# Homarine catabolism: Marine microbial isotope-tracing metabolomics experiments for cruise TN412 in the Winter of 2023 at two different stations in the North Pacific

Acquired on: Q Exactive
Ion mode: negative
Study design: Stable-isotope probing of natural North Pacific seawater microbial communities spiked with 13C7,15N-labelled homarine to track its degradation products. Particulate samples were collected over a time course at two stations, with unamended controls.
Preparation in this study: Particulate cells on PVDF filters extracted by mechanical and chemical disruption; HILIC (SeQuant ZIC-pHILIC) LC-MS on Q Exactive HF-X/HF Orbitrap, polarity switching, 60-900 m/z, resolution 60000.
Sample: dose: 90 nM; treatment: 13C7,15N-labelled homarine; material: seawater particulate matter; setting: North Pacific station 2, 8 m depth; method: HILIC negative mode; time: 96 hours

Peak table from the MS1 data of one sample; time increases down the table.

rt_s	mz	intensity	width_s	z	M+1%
707	76.987	1.7e5	4	-	-
707	184.062	1.3e5	12	-	-
707	190.073	1.3e5	20	-	-
707	117.020	1.1e5	5	-	-
707	188.057	1.0e5	12	-	-
707	164.082	9.9e4	20	-	-
707	191.093	9.3e4	28	-	-
707	228.089	8.7e4	38	-	-
707	158.046	7.8e4	23	-	-
707	188.094	7.6e4	5	-	-
707	211.073	7.5e4	13	-	-
707	146.046	7.0e4	12	-	-
707	147.030	7.0e4	41	-	-
707	93.045	6.4e4	26	-	-
707	177.041	6.0e4	21	-	-
707	205.073	5.5e4	42	-	-
708	96.984	7.2e4	18	-	-
708	61.004	5.1e4	7	-	-
708	84.019	1.4e5	11	-	-
708	122.967	1.4e5	5	-	-
708	199.062	5.3e4	17	-	-
709	112.039	5.5e4	22	-	-
710	213.074	1.4e5	15	-	-
711	211.037	5.0e5	11	-	-
711	156.942	1.1e5	54	-	-
714	140.965	1.6e5	22	-	-
718	280.104	7.9e4	9	-	-
719	191.056	1.5e5	11	-	-
719	76.003	7.4e4	30	-	-
719	267.072	2.9e5	11	-	-
719	213.074	1.4e5	9	-	-
719	168.015	5.2e4	12	-	-
720	61.017	3.3e5	6	-	-
720	79.029	8.7e4	10	-	-
720	167.043	5.5e4	11	-	-
720	176.082	5.4e4	50	-	-
721	127.050	1.3e5	12	-	-
723	241.012	1.2e5	10	-	-
723	235.031	1.1e5	14	-	-
723	217.033	1.0e5	12	-	-
723	331.115	9.3e4	8	-	-
723	103.998	8.9e4	49	-	-
724	107.037	5.5e4	9	-	-
725	61.001	3.2e5	15	-	-
725	113.035	1.0e5	43	-	-
726	61.017	1.8e5	13	-	-
726	129.091	7.4e4	24	-	-
726	100.039	7.2e4	57	-	-
727	131.045	2.2e5	6	-	-
727	214.080	1.3e5	43	-	-
727	211.912	5.0e4	41	-	-
728	80.964	4.7e5	21	-	-
728	140.965	1.8e5	32	-	-
728	152.986	9.9e4	21	-	-
728	210.059	7.1e4	20	-	-
729	117.091	8.1e4	179	-	-
731	180.958	1.1e5	33	-	-
731	166.022	7.7e4	16	-	-
731	214.933	5.0e4	48	-	-
732	341.109	3.6e5	12	1	14
732	122.035	2.8e5	17	-	-
732	198.956	5.8e4	26	-	-
733	132.983	4.0e5	55	-	-
733	157.123	1.0e5	151	-	-
733	172.976	1.0e5	33	-	-
735	116.927	2.0e5	176	-	-
735	190.974	9.6e4	38	-	-
737	61.004	6.7e4	39	-	-
737	121.029	4.2e5	16	-	-
738	238.949	4.9e4	47	-	-
739	134.981	1.2e5	54	-	-
739	174.940	6.6e4	36	-	-
740	186.025	7.1e4	9	-	-
740	134.046	6.4e4	13	-	-
741	346.056	3.7e5	16	1	12
741	206.952	8.1e4	24	-	-
742	146.045	4.9e5	9	1	6
742	168.027	5.4e4	6	-	-
743	75.993	2.8e5	111	-	-
743	213.074	1.3e5	6	-	-
746	122.035	2.6e5	11	-	-
748	104.034	2.7e5	10	-	-
748	144.014	5.2e4	9	-	-
749	61.017	1.9e5	10	-	-
749	249.970	6.2e4	116	-	-
750	214.080	1.2e5	24	-	-
751	74.024	3.4e5	15	-	-
752	188.056	1.3e5	12	-	-
752	236.030	6.7e4	8	-	-
753	267.073	6.7e4	10	-	-
754	254.029	9.0e4	9	-	-
754	215.046	6.0e4	15	-	-
754	78.958	5.1e4	10	-	-
757	259.994	5.1e4	12	-	-
758	272.054	1.8e5	11	-	-
758	407.096	8.6e4	9	-	-
760	244.017	1.1e5	12	-	-
760	61.998	1.0e5	169	-	-
760	323.029	8.5e4	13	-	-
760	129.018	5.5e4	13	-	-
761	315.069	2.2e5	7	1	21
761	357.104	5.5e4	7	-	-
762	147.042	4.7e5	9	1	9
762	168.027	3.9e5	11	-	-
762	122.035	3.3e5	9	-	-
762	151.062	2.0e5	10	-	-
762	226.018	1.1e5	12	-	-
762	61.036	7.7e4	65	-	-
762	103.052	6.9e4	8	-	-
762	84.044	6.2e4	53	-	-
763	186.025	5.7e5	11	1	12
763	202.003	2.0e5	12	-	-
763	315.081	1.1e5	6	-	-
763	149.055	1.1e5	8	-	-
763	337.051	9.0e4	9	-	-
763	152.059	7.4e4	6	-	-
763	129.031	5.8e4	12	-	-
766	503.162	1.3e5	32	-	-
766	131.082	7.5e4	9	-	-
767	86.024	2.3e5	139	-	-
767	213.074	1.4e5	9	-	-
767	135.970	5.1e4	21	-	-
767	115.014	4.8e4	21	-	-
768	82.029	4.5e5	22	-	-
768	61.001	4.4e5	79	-	-
768	519.157	2.6e5	11	-	-
768	98.024	1.7e5	105	-	-
768	150.030	9.7e4	12	-	-
768	181.014	8.9e4	11	-	-
768	127.050	6.9e4	40	-	-
768	134.046	6.0e4	12	-	-
768	82.040	4.8e5	77	-	-
768	122.035	3.9e5	6	-	-
768	107.043	3.5e5	34	-	-
768	193.071	3.0e5	12	-	-
768	107.024	2.8e5	43	-	-
768	61.017	2.4e5	17	-	-
768	116.024	1.8e5	28	-	-
768	149.046	1.8e5	34	-	-
768	96.056	1.7e5	48	-	-
768	104.024	1.0e5	8	-	-
768	119.060	9.9e4	24	-	-
768	184.062	9.6e4	43	-	-
768	201.078	9.0e4	16	-	-
768	137.046	6.4e4	16	-	-
769	61.017	3.6e5	6	-	-
769	339.037	2.1e5	11	-	-
769	198.078	1.6e5	34	-	-
769	108.056	1.2e5	13	-	-
769	135.944	1.2e5	65	-	-
769	139.050	9.0e4	34	-	-
769	340.027	6.9e4	9	-	-
769	107.037	6.6e4	15	-	-
769	158.035	5.9e4	21	-	-
769	85.040	5.3e4	10	-	-
769	169.051	5.1e4	25	-	-
771	61.002	2.3e5	9	-	-
771	196.062	8.0e4	10	-	-
771	78.958	7.9e4	14	-	-
771	341.021	5.0e4	13	-	-
772	339.024	2.9e5	11	-	-
772	160.061	2.0e5	10	-	-
772	635.117	1.1e5	7	-	-
773	61.115	1.8e5	15	-	-
773	355.002	1.1e5	8	-	-
775	681.210	9.8e4	10	-	-
775	159.029	7.9e4	13	-	-
775	361.007	7.4e4	12	-	-
775	94.040	5.2e4	33	-	-
776	217.083	6.7e4	12	-	-
777	214.081	1.1e5	30	-	-
777	76.003	6.5e4	52	-	-
777	187.024	6.0e4	10	-	-
778	88.039	2.9e5	8	-	-
778	103.998	1.1e5	52	-	-
778	187.987	6.0e4	10	-	-
778	133.026	5.9e4	7	-	-
778	341.109	5.5e4	16	-	-
778	200.057	5.1e4	69	-	-
779	61.017	4.0e5	8	-	-
779	161.045	1.8e5	19	-	-
779	172.010	1.8e5	9	-	-
779	154.011	8.6e4	9	-	-
780	137.054	4.9e4	38	-	-
781	665.215	7.3e4	20	-	-
784	205.072	1.2e5	10	-	-
785	132.983	3.8e5	27	-	-
785	306.050	1.3e5	12	-	-
786	82.029	3.6e5	12	-	-
786	61.001	2.3e5	3	-	-
787	122.071	5.1e4	54	-	-
788	437.115	6.5e4	14	-	-
790	283.265	9.0e4	106	-	-
790	198.053	5.3e4	10	-	-
792	122.035	3.6e5	24	-	-
792	95.060	7.5e4	50	-	-
792	211.074	5.3e4	40	-	-
792	121.059	5.2e4	24	-	-
792	151.051	4.9e4	52	-	-
793	171.006	5.4e5	13	-	-
794	61.001	1.9e5	7	-	-
797	191.056	9.5e4	13	-	-
799	73.028	2.0e5	217	-	-
799	129.018	6.1e4	26	-	-
800	147.029	2.9e5	13	-	-
800	213.074	1.4e5	12	-	-
800	258.039	7.4e4	8	-	-
802	76.987	1.4e5	17	-	-
802	61.004	6.3e4	16	-	-
803	323.029	3.3e5	11	1	11
803	61.001	2.4e5	11	-	-
805	169.051	7.6e4	6	-	-
805	237.089	5.3e4	22	-	-
805	118.022	4.8e4	8	-	-
806	275.125	8.8e4	10	-	-
809	399.047	1.7e5	10	-	-
812	199.019	5.3e4	8	-	-
812	73.016	4.9e4	16	-	-
812	167.997	2.5e5	9	-	-
813	174.940	6.7e4	19	-	-
814	145.013	4.1e5	10	1	9
814	101.023	2.3e5	12	-	-
814	213.074	1.4e5	11	-	-
814	177.040	6.4e4	14	-	-
814	112.039	5.9e4	56	-	-
814	143.035	5.9e4	19	-	-
815	61.027	5.8e4	36	-	-
819	61.017	2.3e5	6	-	-
819	125.035	1.4e5	113	-	-
819	107.037	6.1e4	7	-	-
820	61.017	2.1e5	6	-	-
820	346.056	1.0e5	19	-	-
821	117.019	5.9e4	18	-	-
824	333.060	5.1e5	9	1	12
824	89.023	1.1e5	12	-	-
825	347.040	1.2e5	12	-	-
825	61.003	1.1e5	14	-	-
827	118.040	3.1e5	14	-	-
827	238.949	6.1e4	23	-	-
829	362.051	7.7e4	16	-	-
830	322.045	1.5e5	12	-	-
833	175.024	2.3e5	10	-	-
833	165.077	9.5e4	34	-	-
835	112.998	4.8e4	42	-	-
836	214.080	1.5e5	54	-	-
836	92.049	9.9e4	206	-	-
836	61.004	6.0e4	16	-	-
836	243.049	5.3e4	9	-	-
837	93.033	1.8e5	217	-	-
837	261.060	1.0e5	7	-	-
837	260.064	5.6e4	8	-	-
838	103.003	3.1e5	9	-	-
838	61.027	6.6e4	54	-	-
838	94.963	5.3e4	95	-	-
838	91.021	1.6e5	159	-	-
838	219.036	7.3e4	9	-	-
839	165.019	3.2e5	8	1	13
839	115.003	1.3e5	9	-	-
840	61.001	3.7e5	51	-	-
840	210.059	6.9e4	43	-	-
840	172.051	5.8e4	11	-	-
841	121.029	1.5e5	19	-	-
844	61.017	2.2e5	9	-	-
844	132.019	5.0e4	11	-	-
845	214.081	1.3e5	18	-	-
849	76.987	2.2e5	8	-	-
849	190.974	1.6e5	113	-	-
849	61.002	1.4e5	5	-	-
849	73.016	5.0e4	37	-	-
851	190.918	5.5e4	30	-	-
852	111.055	2.4e5	139	-	-
852	134.071	1.5e5	32	-	-
852	134.981	1.4e5	82	-	-
852	72.008	5.5e4	83	-	-
853	76.990	3.6e5	215	-	-
853	214.081	1.0e5	14	-	-
853	162.078	8.8e4	8	-	-
853	117.020	6.8e4	10	-	-
853	176.082	5.0e4	48	-	-
854	130.040	5.1e5	66	1	5
854	105.045	4.9e5	29	-	-
854	122.035	4.3e5	6	-	-
854	146.071	1.7e5	25	-	-
854	144.056	1.7e5	52	-	-
854	133.040	1.4e5	22	-	-
854	137.035	1.1e5	42	-	-
854	140.046	9.9e4	16	-	-
854	135.030	7.8e4	14	-	-
854	138.030	7.0e4	11	-	-
854	107.037	6.2e4	6	-	-
855	67.029	1.9e5	26	-	-
855	104.024	1.0e5	16	-	-
855	228.089	7.3e4	8	-	-
855	200.057	5.2e4	49	-	-
855	76.003	5.1e4	48	-	-
855	188.094	5.1e4	38	-	-
855	199.074	5.0e4	15	-	-
857	133.984	1.4e5	84	-	-
857	272.924	6.5e4	46	-	-
858	122.035	3.5e5	4	-	-
858	183.067	7.7e4	10	-	-
859	100.985	4.4e5	4	-	-
859	122.967	2.8e5	5	-	-
859	80.011	1.4e5	4	-	-
859	80.916	1.2e5	6	-	-
859	280.906	5.9e4	43	-	-
859	141.965	5.8e4	7	-	-
860	188.954	5.7e4	44	-	-
860	208.950	5.0e4	24	-	-
862	132.983	5.0e5	67	-	-
863	122.035	3.4e5	5	-	-
863	146.035	1.4e5	29	-	-
863	135.067	9.8e4	9	-	-
863	139.050	8.7e4	22	-	-
863	191.975	6.7e4	56	-	-
863	84.044	5.3e4	82	-	-
863	174.974	5.2e4	32	-	-
863	141.001	9.2e4	68	-	-
864	256.947	7.0e4	59	-	-
864	241.012	6.8e4	8	-	-
865	148.961	2.9e5	119	1	18
865	133.984	1.5e5	8	-	-
866	119.060	1.2e5	25	-	-
867	118.040	4.6e5	42	-	-
867	89.013	2.1e5	8	-	-
867	76.987	2.0e5	9	-	-
867	135.055	1.4e5	22	-	-
867	190.073	1.3e5	46	-	-
867	133.059	1.2e5	30	-	-
867	156.056	1.1e5	8	-	-
867	174.067	1.1e5	16	-	-
867	142.040	1.0e5	4	-	-
867	203.093	9.6e4	23	-	-
867	169.051	8.0e4	6	-	-
867	230.105	6.4e4	39	-	-
867	176.046	6.3e4	17	-	-
867	155.036	5.9e4	23	-	-
867	112.039	5.9e4	14	-	-
867	180.077	5.8e4	20	-	-
867	121.059	5.8e4	12	-	-
867	239.105	5.2e4	19	-	-
867	158.035	5.2e4	57	-	-
867	126.030	4.9e4	17	-	-
869	61.017	3.2e5	6	-	-
869	61.018	1.7e5	11	-	-
869	214.933	6.0e4	44	-	-
869	150.959	4.9e4	60	-	-
870	116.928	1.5e5	32	-	-
871	134.981	1.5e5	31	-	-
871	61.027	5.4e4	20	-	-
871	255.100	5.0e4	10	-	-
874	132.983	5.0e5	31	-	-
874	362.051	1.5e5	16	-	-
874	665.215	6.1e4	13	-	-
875	84.027	7.2e4	46	-	-
876	214.081	1.2e5	17	-	-
876	222.930	4.8e4	70	-	-
876	116.939	5.0e5	7	-	-
877	98.928	1.8e5	12	-	-
877	259.023	1.1e5	25	-	-
877	156.919	7.4e4	13	-	-
877	114.923	5.2e4	9	-	-
877	139.955	5.1e4	10	-	-
878	200.094	9.1e4	15	-	-
878	107.037	6.4e4	13	-	-
878	72.992	5.3e4	16	-	-
880	116.939	3.9e5	4	-	-
880	110.024	5.7e4	50	-	-
881	164.046	1.0e5	32	-	-
881	117.019	6.4e4	12	-	-
882	122.035	5.1e5	35	-	-
882	122.967	5.0e5	3	-	-
882	100.985	4.8e5	4	-	-
882	140.965	3.9e5	9	1	11
882	124.051	3.1e5	55	-	-
882	156.942	2.4e5	6	-	-
882	121.040	2.3e5	20	-	-
882	180.958	2.2e5	4	-	-
882	187.062	1.5e5	13	-	-
882	160.051	1.5e5	18	-	-
882	80.011	1.4e5	5	-	-
882	246.930	1.1e5	4	-	-
882	120.019	9.5e4	17	-	-
882	150.030	7.3e4	19	-	-
882	117.045	7.2e4	35	-	-
882	191.093	6.7e4	13	-	-
882	204.089	6.4e4	36	-	-
882	199.062	6.3e4	21	-	-
882	95.060	5.9e4	16	-	-
882	78.918	5.8e4	23	-	-
882	169.051	5.2e4	18	-	-
882	93.045	5.1e4	31	-	-
883	97.040	2.0e5	30	-	-
883	84.019	1.2e5	19	-	-
883	140.046	9.9e4	11	-	-
883	123.019	7.7e4	25	-	-
886	61.027	7.2e4	25	-	-
887	98.035	1.1e5	19	-	-
887	117.020	9.5e4	7	-	-
887	192.972	7.6e4	62	-	-
